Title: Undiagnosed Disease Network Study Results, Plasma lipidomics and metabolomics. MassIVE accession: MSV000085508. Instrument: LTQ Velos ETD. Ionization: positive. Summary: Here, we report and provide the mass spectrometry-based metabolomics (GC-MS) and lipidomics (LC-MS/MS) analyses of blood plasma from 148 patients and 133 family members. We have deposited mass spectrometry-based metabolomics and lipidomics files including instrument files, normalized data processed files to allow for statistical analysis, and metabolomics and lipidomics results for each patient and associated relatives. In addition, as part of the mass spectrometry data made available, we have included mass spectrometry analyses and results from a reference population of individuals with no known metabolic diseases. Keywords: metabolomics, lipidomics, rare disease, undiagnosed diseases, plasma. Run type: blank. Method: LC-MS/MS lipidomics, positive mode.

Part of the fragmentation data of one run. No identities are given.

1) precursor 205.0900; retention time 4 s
- 109.0565 / 10
- 145.0980 / 6
- 149.1083 / 100
- 162.9447 / 5
- 163.9746 / 5
- 177.1659 / 7
- 187.1957 / 21
- 188.1465 / 12

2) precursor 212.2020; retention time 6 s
- 117.9476 / 13
- 126.0537 / 29
- 138.0337 / 5
- 153.0735 / 100
- 154.1308 / 40
- 167.0061 / 14
- 178.0097 / 5
- 194.1690 / 42
- 195.1986 / 6

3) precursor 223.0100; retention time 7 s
- 115.1162 / 10
- 122.0619 / 5
- 147.0158 / 13
- 152.1732 / 7
- 161.9207 / 5
- 163.1540 / 32
- 164.9733 / 54
- 167.0453 / 7
- 177.1080 / 38
- 180.9696 / 17
- 187.2055 / 13
- 195.1591 / 8
- 196.9160 / 7
- 204.1487 / 7
- 205.1577 / 100
- 206.2646 / 8
- 209.0744 / 9

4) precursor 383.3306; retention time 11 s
- 107.0655 / 5
- 113.0797 / 6
- 123.0689 / 4
- 145.0542 / 5
- 157.1819 / 15
- 165.1046 / 6
- 171.1482 / 6
- 177.0560 / 11
- 183.1866 / 9
- 185.1892 / 5
- 207.2587 / 5
- 227.1011 / 5
- 231.1233 / 4
- 247.3103 / 17
- 257.2503 / 11
- 271.2124 / 9
- 273.1039 / 7
- 285.0620 / 20
- 290.3464 / 4
- 292.9600 / 6
- 301.0700 / 6
- 310.9211 / 5
- 319.9568 / 9
- 323.0027 / 14
- 324.8594 / 14
- 327.3021 / 5
- 335.8550 / 13
- 339.0072 / 5
- 339.8743 / 5
- 350.7197 / 4
- 352.9958 / 10
- 355.8999 / 18
- 356.8873 / 7
- 365.2202 / 100
- 366.0626 / 5
- 374.3187 / 7

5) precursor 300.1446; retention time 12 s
- 122.0566 / 7
- 127.0895 / 12
- 141.9868 / 8
- 171.1091 / 7
- 195.2442 / 7
- 197.1756 / 29
- 229.1686 / 18
- 237.2930 / 5
- 240.2587 / 6
- 241.0475 / 16
- 254.2511 / 22
- 257.0742 / 7
- 257.9627 / 7
- 259.0754 / 11
- 275.7893 / 14
- 282.1334 / 65
- 283.2555 / 100
- 290.7415 / 7

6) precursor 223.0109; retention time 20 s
- 95.0458 / 6
- 160.9869 / 7
- 165.0276 / 42
- 177.1826 / 29
- 179.1020 / 13
- 187.0340 / 41
- 191.0793 / 13
- 192.9505 / 4
- 195.2409 / 21
- 205.2150 / 100

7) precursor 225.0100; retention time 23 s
- 127.0433 / 4
- 139.0084 / 7
- 151.0958 / 8
- 152.0022 / 10
- 165.0069 / 10
- 179.1180 / 16
- 181.2244 / 6
- 183.2112 / 10
- 189.1956 / 13
- 193.1908 / 8
- 197.1301 / 16
- 207.1992 / 100
- 208.0949 / 10

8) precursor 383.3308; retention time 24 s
- 91.0423 / 9
- 95.1272 / 8
- 106.9290 / 11
- 121.1083 / 10
- 137.1734 / 8
- 151.1880 / 10
- 155.0488 / 6
- 156.9555 / 12
- 159.1383 / 5
- 163.1810 / 5
- 170.7950 / 5
- 201.2036 / 7
- 213.1903 / 17
- 236.1714 / 9
- 243.1327 / 7
- 253.2607 / 18
- 270.1980 / 10
- 271.1555 / 8
- 285.0958 / 9
- 285.7403 / 11
- 295.1579 / 5
- 297.1836 / 15
- 298.2591 / 5
- 299.0437 / 5
- 300.8409 / 5
- 321.0888 / 16
- 323.1767 / 22
- 325.3858 / 18
- 327.3225 / 7
- 339.4066 / 19
- 341.0947 / 9
- 343.8519 / 7
- 347.3096 / 15
- 348.4246 / 5
- 356.9687 / 8
- 365.2962 / 100

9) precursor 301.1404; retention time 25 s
- 106.0674 / 2
- 128.9536 / 6
- 135.9344 / 2
- 142.0162 / 1
- 156.0546 / 1
- 167.9869 / 1
- 184.8881 / 1
- 187.9143 / 1
- 195.8637 / 1
- 204.9389 / 5
- 240.2307 / 4
- 266.2233 / 1
- 301.1441 / 100

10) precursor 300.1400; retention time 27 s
- 115.1426 / 4
- 142.9117 / 8
- 156.1077 / 6
- 157.1475 / 8
- 197.2515 / 7
- 214.8600 / 7
- 223.1693 / 5
- 239.9502 / 7
- 241.1063 / 6
- 242.0717 / 14
- 254.2561 / 10
- 255.2368 / 8
- 256.0635 / 12
- 259.1013 / 5
- 268.1085 / 4
- 282.0398 / 42
- 283.1830 / 100

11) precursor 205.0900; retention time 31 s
- 146.9798 / 20
- 148.9925 / 100
- 162.1890 / 11
- 164.9767 / 19
- 173.0898 / 10
- 187.1917 / 26

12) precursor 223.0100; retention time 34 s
- 107.0724 / 14
- 113.0590 / 9
- 139.8381 / 8
- 149.0837 / 31
- 161.0633 / 8
- 163.2124 / 6
- 164.9498 / 74
- 166.9032 / 5
- 177.1093 / 52
- 179.1254 / 18
- 181.1158 / 43
- 187.1676 / 20
- 195.2079 / 17
- 204.1248 / 13
- 205.2581 / 100
- 206.0927 / 14

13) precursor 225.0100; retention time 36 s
- 126.0985 / 6
- 150.1697 / 6
- 154.1858 / 5
- 165.2153 / 25
- 166.1789 / 7
- 167.0164 / 40
- 168.7905 / 12
- 181.0980 / 10
- 183.2180 / 10
- 185.0457 / 10
- 189.2170 / 17
- 197.0206 / 12
- 207.2023 / 100
- 208.1904 / 9

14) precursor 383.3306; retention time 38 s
- 109.1343 / 12
- 119.0765 / 6
- 158.1403 / 5
- 171.0455 / 8
- 181.0987 / 8
- 203.1394 / 5
- 209.2426 / 6
- 213.1769 / 13
- 225.1009 / 6
- 231.2225 / 10
- 239.1678 / 12
- 246.7761 / 9
- 252.2150 / 4
- 253.2128 / 11
- 259.1405 / 7
- 264.9526 / 5
- 285.1822 / 6
- 286.9828 / 7
- 295.1794 / 12
- 298.1482 / 5
- 301.0354 / 14
- 317.0238 / 5
- 323.1930 / 6
- 324.1656 / 17
- 325.3288 / 26
- 329.1728 / 8
- 337.2970 / 7
- 339.0132 / 7
- 340.0838 / 9
- 341.1704 / 12
- 342.8628 / 5
- 357.0731 / 5
- 357.8591 / 6
- 365.1913 / 100
- 366.3842 / 18
- 368.3217 / 6

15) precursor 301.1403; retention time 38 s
- 106.0794 / 1
- 128.9533 / 6
- 164.9205 / 1
- 204.9396 / 3
- 204.9901 / 1
- 218.8631 / 2
- 240.2329 / 3
- 254.8396 / 1
- 301.1436 / 100

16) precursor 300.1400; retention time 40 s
- 155.1749 / 11
- 199.2426 / 9
- 200.1226 / 6
- 210.7936 / 6
- 240.2514 / 9
- 240.9482 / 11
- 242.1219 / 6
- 244.2157 / 6
- 246.2811 / 8
- 257.0366 / 6
- 258.0622 / 5
- 264.1279 / 12
- 265.3033 / 14
- 282.2156 / 60
- 283.2467 / 100

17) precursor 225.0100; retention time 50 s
- 95.0988 / 8
- 111.1136 / 8
- 124.0213 / 4
- 125.1366 / 9
- 128.1197 / 6
- 130.0194 / 6
- 140.0890 / 22
- 149.1688 / 15
- 153.1646 / 11
- 165.1680 / 35
- 167.0075 / 81
- 179.1912 / 18
- 181.0522 / 50
- 183.1295 / 17
- 189.1329 / 8
- 197.0823 / 39
- 206.2571 / 12
- 207.1461 / 100

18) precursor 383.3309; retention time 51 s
- 121.1107 / 7
- 144.9500 / 8
- 151.1058 / 6
- 163.1630 / 19
- 175.1020 / 9
- 177.1475 / 10
- 185.1497 / 7
- 191.2181 / 5
- 201.2277 / 7
- 205.2055 / 5
- 213.1045 / 17
- 221.1201 / 8
- 225.2138 / 6
- 239.1809 / 11
- 247.2879 / 25
- 251.1434 / 8
- 267.2838 / 12
- 271.2491 / 7
- 273.2599 / 11
- 282.3184 / 8
- 285.3398 / 10
- 298.8401 / 8
- 300.9857 / 16
- 304.2307 / 6
- 311.9849 / 8
- 313.1158 / 9
- 322.9234 / 33
- 324.1467 / 14
- 325.0690 / 18
- 338.9392 / 21
- 341.1187 / 13
- 355.2506 / 7
- 356.9530 / 20
- 357.8871 / 12
- 365.3474 / 100
- 366.2281 / 31

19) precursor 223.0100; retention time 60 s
- 95.0495 / 11
- 109.0753 / 12
- 111.0271 / 10
- 121.0572 / 48
- 136.1139 / 7
- 149.1740 / 24
- 156.9192 / 14
- 165.0363 / 54
- 176.1632 / 6
- 177.1926 / 54
- 180.9138 / 7
- 187.2277 / 13
- 191.0207 / 9
- 195.1972 / 13
- 197.1268 / 25
- 205.2372 / 100
- 206.1392 / 14

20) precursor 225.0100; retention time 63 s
- 97.1096 / 6
- 111.0018 / 12
- 115.0610 / 7
- 126.0314 / 9
- 165.1001 / 34
- 166.2071 / 12
- 167.0214 / 25
- 179.1447 / 4
- 183.1990 / 5
- 189.1447 / 16
- 207.2332 / 100
- 207.9412 / 5

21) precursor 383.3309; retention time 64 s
- 107.0514 / 8
- 133.1231 / 4
- 165.1767 / 4
- 171.1283 / 5
- 173.1407 / 9
- 175.0516 / 5
- 185.1697 / 7
- 229.2899 / 14
- 243.1779 / 5
- 251.3050 / 4
- 267.2298 / 6
- 275.2551 / 5
- 299.0972 / 8
- 304.1981 / 8
- 323.1534 / 25
- 324.3934 / 13
- 325.3535 / 22
- 339.1987 / 4
- 340.8523 / 5
- 342.0178 / 5
- 343.1059 / 5
- 348.0492 / 5
- 350.3243 / 4
- 357.0576 / 7
- 365.2926 / 100
- 366.2429 / 29

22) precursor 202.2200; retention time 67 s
- 142.1089 / 100
- 142.8990 / 5
- 161.1138 / 15
- 170.1750 / 12

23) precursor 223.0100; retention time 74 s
- 133.0928 / 7
- 147.1059 / 6
- 149.0417 / 8
- 165.0023 / 51
- 177.2102 / 25
- 205.2347 / 100

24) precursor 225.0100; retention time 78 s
- 126.9631 / 8
- 132.9951 / 14
- 139.0479 / 6
- 144.9374 / 7
- 154.1846 / 6
- 165.1313 / 41
- 166.1670 / 26
- 167.0798 / 45
- 189.1075 / 12
- 202.9633 / 11
- 207.2327 / 100

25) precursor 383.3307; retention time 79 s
- 111.1320 / 5
- 143.0213 / 4
- 157.1314 / 15
- 161.1386 / 5
- 165.1783 / 5
- 171.0362 / 4
- 177.2187 / 4
- 183.1339 / 6
- 185.1950 / 5
- 197.0728 / 5
- 239.2707 / 5
- 241.1222 / 4
- 245.2649 / 7
- 271.2304 / 8
- 295.3039 / 6
- 300.8735 / 4
- 311.8517 / 8
- 323.1788 / 14
- 324.9228 / 13
- 339.1000 / 5
- 343.0935 / 6
- 356.1263 / 6
- 357.0176 / 9
- 365.3670 / 100
- 366.0600 / 11

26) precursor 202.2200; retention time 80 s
- 128.1730 / 7
- 142.0740 / 100
- 160.0777 / 32
- 161.0420 / 20
- 184.2032 / 100
- 185.2352 / 4

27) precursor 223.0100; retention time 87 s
- 85.1223 / 5
- 121.1203 / 16
- 122.1294 / 9
- 127.0163 / 17
- 147.0885 / 14
- 164.1774 / 12
- 165.0320 / 98
- 167.2052 / 18
- 177.1729 / 42
- 182.0453 / 14
- 188.0679 / 18
- 195.1640 / 58
- 205.1962 / 100
- 207.2076 / 9

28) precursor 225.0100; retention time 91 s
- 105.0192 / 28
- 112.1078 / 11
- 129.1624 / 11
- 139.0583 / 6
- 141.1808 / 7
- 147.0059 / 17
- 149.1859 / 18
- 161.0669 / 41
- 165.1975 / 70
- 166.2091 / 8
- 167.1447 / 53
- 169.0670 / 10
- 175.0844 / 9
- 182.2041 / 5
- 184.0788 / 7
- 193.2036 / 15
- 197.2092 / 28
- 207.2271 / 100
- 208.1471 / 18
- 208.9586 / 8

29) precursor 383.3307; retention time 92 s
- 157.1055 / 11
- 158.0335 / 4
- 171.0116 / 5
- 197.1028 / 4
- 221.9795 / 5
- 225.1259 / 14
- 229.1953 / 6
- 231.1146 / 7
- 235.2137 / 6
- 241.1720 / 4
- 253.2599 / 6
- 255.2414 / 5
- 257.2703 / 6
- 271.3284 / 5
- 298.1351 / 7
- 299.2851 / 5
- 301.1907 / 5
- 302.1113 / 9
- 303.3102 / 7
- 314.0526 / 5
- 323.0998 / 21
- 324.0072 / 9
- 325.0345 / 31
- 327.0866 / 6
- 339.0541 / 17
- 341.1588 / 4
- 341.8521 / 6
- 342.9325 / 5
- 345.3345 / 6
- 357.0594 / 20
- 364.7360 / 25
- 365.4160 / 100
- 366.2076 / 7

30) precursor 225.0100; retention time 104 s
- 81.0935 / 10
- 95.0203 / 22
- 112.0120 / 9
- 123.1028 / 6
- 129.1692 / 8
- 139.1360 / 8
- 165.1109 / 22
- 166.1735 / 9
- 166.9520 / 42
- 181.0968 / 14
- 183.0960 / 9
- 189.0784 / 10
- 207.2604 / 100
- 208.2562 / 15

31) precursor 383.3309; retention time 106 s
- 142.1798 / 5
- 165.0221 / 5
- 176.0518 / 6
- 201.2324 / 10
- 205.2238 / 8
- 223.0983 / 4
- 229.2531 / 5
- 253.2177 / 8
- 257.1460 / 7
- 261.2092 / 6
- 271.2310 / 21
- 285.2587 / 10
- 295.2955 / 6
- 300.9735 / 10
- 309.3564 / 7
- 323.0881 / 8
- 324.0336 / 7
- 325.1359 / 18
- 338.1284 / 5
- 340.1051 / 7
- 341.3083 / 13
- 343.1333 / 11
- 355.4282 / 12
- 357.0748 / 7
- 358.0383 / 22
- 359.1126 / 10
- 364.7551 / 5
- 365.3820 / 100
- 366.3462 / 4

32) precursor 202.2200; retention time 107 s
- 144.0792 / 5
- 161.1320 / 22
- 170.1741 / 5
- 184.2326 / 100
- 185.2198 / 23

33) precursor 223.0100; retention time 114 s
- 131.0828 / 8
- 137.0213 / 10
- 140.1708 / 10
- 149.0009 / 6
- 162.1466 / 4
- 163.0601 / 18
- 164.9950 / 46
- 177.2094 / 7
- 181.1692 / 5
- 185.1067 / 7
- 205.2073 / 100
- 205.9627 / 7

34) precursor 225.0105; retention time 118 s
- 112.1131 / 6
- 115.0118 / 8
- 137.1032 / 9
- 149.1857 / 15
- 153.1564 / 11
- 154.9946 / 4
- 165.0523 / 10
- 167.1619 / 38
- 179.1923 / 31
- 181.0598 / 12
- 183.1142 / 9
- 189.1484 / 16
- 195.9294 / 5
- 197.0536 / 14
- 207.1123 / 100
- 208.1680 / 28

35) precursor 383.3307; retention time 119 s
- 107.1428 / 5
- 135.1131 / 7
- 145.1502 / 6
- 173.2163 / 5
- 207.1603 / 4
- 236.0041 / 5
- 247.3131 / 8
- 251.2498 / 4
- 287.0818 / 5
- 298.8416 / 10
- 301.1018 / 11
- 323.0260 / 18
- 325.1815 / 16
- 330.2537 / 4
- 337.3363 / 4
- 339.0506 / 12
- 340.0492 / 4
- 355.2363 / 5
- 356.9157 / 12
- 365.2533 / 100

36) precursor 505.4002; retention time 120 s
- 215.0694 / 16
- 282.0624 / 15
- 303.1973 / 11
- 343.3206 / 22
- 355.7031 / 14
- 357.1540 / 22
- 358.0964 / 9
- 365.1222 / 15
- 371.1747 / 52
- 375.0817 / 8
- 386.4504 / 11
- 394.1118 / 19
- 399.9486 / 7
- 402.8854 / 10
- 416.8891 / 14
- 420.0660 / 32
- 420.9236 / 38
- 422.9745 / 32
- 424.3515 / 13
- 438.2209 / 11
- 443.2962 / 8
- 445.0487 / 74
- 446.1587 / 22
- 447.1222 / 100
- 448.0002 / 45
- 461.0129 / 14
- 461.9480 / 24
- 462.9051 / 16
- 469.3072 / 34
- 478.1913 / 24
- 478.9956 / 31
- 480.0529 / 18
- 483.0679 / 8
- 485.8573 / 11
- 487.2416 / 79
- 488.4148 / 31

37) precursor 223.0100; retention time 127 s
- 113.1529 / 9
- 125.1036 / 6
- 139.1634 / 20
- 145.1155 / 7
- 147.0771 / 8
- 149.1529 / 15
- 164.1644 / 28
- 165.0011 / 100
- 177.0829 / 29
- 179.2039 / 15
- 182.0499 / 32
- 195.1311 / 17
- 197.0002 / 5
- 205.1249 / 95
- 205.8929 / 24

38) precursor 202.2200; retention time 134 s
- 105.0056 / 4
- 142.1203 / 68
- 143.9252 / 7
- 161.0661 / 7
- 184.2086 / 100
- 185.1668 / 15

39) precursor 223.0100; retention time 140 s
- 108.9329 / 15
- 122.0867 / 5
- 123.1062 / 23
- 124.1109 / 7
- 126.9487 / 4
- 137.9298 / 5
- 149.0221 / 9
- 152.1073 / 6
- 155.0942 / 16
- 159.1991 / 6
- 162.9780 / 7
- 164.1612 / 48
- 165.0027 / 31
- 177.1925 / 17
- 178.0939 / 11
- 182.1602 / 7
- 193.1974 / 6
- 205.1184 / 100
- 205.9255 / 27

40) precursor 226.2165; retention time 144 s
- 128.8813 / 4
- 138.0808 / 8
- 140.1502 / 18
- 166.1512 / 34
- 169.1780 / 4
- 170.0462 / 5
- 180.2214 / 25
- 181.0028 / 4
- 182.1477 / 8
- 193.9648 / 9
- 208.1223 / 100
- 209.1747 / 24
